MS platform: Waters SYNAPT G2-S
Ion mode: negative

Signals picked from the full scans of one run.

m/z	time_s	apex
387.108	420	1.4e3
331.155	420	1.2e3
371.113	420	1.1e3
548.292	420	1.1e3
749.350	420	1.0e3
559.250	420	9.8e2
899.345	421	5.1e3
299.129	421	4.2e3
500.283	421	3.9e3
505.314	421	3.4e3
569.332	421	3.2e3
913.338	421	3.1e3
585.304	421	3.0e3
571.288	421	2.7e3
601.219	421	2.5e3
1121.456	421	2.2e3
369.228	421	2.1e3
281.139	421	2.1e3
465.224	421	2.1e3
875.347	421	1.9e3
705.348	421	1.9e3
255.114	421	1.6e3
493.158	421	1.6e3
535.325	421	1.5e3
441.194	421	1.0e3
497.238	421	9.3e2
149.061	422	8.7e3
519.328	422	8.2e3
612.270	422	7.4e3
203.065	422	6.3e3
703.326	422	5.7e3
162.026	422	5.7e3
535.236	422	4.1e3
487.305	422	3.1e3
345.098	422	3.0e3
370.169	422	2.6e3
375.274	422	2.5e3
617.248	422	2.0e3
377.291	422	1.8e3
519.295	422	1.8e3
915.339	422	1.7e3
257.130	422	1.6e3
442.225	422	1.5e3
376.222	422	1.4e3
689.328	422	1.0e3
223.055	423	8.1e3
565.322	423	3.4e3
484.236	423	2.8e3
503.263	423	2.4e3
346.169	423	2.0e3
625.217	423	1.2e3
422.262	423	1.1e3
1027.508	424	9.4e3
471.241	424	7.1e3
517.282	424	6.0e3
329.066	424	4.7e3
429.119	424	4.0e3
631.229	424	3.7e3
313.035	424	3.4e3
556.329	424	2.8e3
1104.452	424	1.9e3
359.243	424	1.4e3
400.181	424	1.0e3
587.239	424	1.0e3
561.309	425	8.4e3
165.019	425	6.8e3
295.121	425	3.8e3
1119.470	425	2.3e3
525.192	425	1.2e3
1019.441	426	9.3e3
491.285	426	7.2e3
373.168	426	5.7e3
1041.423	426	4.9e3
556.295	426	4.2e3
489.286	426	4.0e3
793.416	426	2.0e3
303.087	426	1.8e3
410.192	426	1.3e3
571.188	426	1.2e3
385.132	426	9.4e2
165.979	427	6.0e3
577.205	427	4.0e3
539.269	427	2.4e3
488.271	427	2.2e3
721.211	427	1.4e3
889.333	427	1.2e3
444.212	427	1.2e3
535.273	427	9.7e2
883.410	428	3.9e3
528.299	428	2.3e3
513.252	428	2.1e3
645.193	428	1.8e3
412.180	428	1.0e3
488.308	430	9.0e3
515.267	430	5.4e3
571.323	430	3.2e3
407.279	430	3.2e3
435.156	430	3.0e3
649.276	430	2.9e3
513.287	430	2.7e3
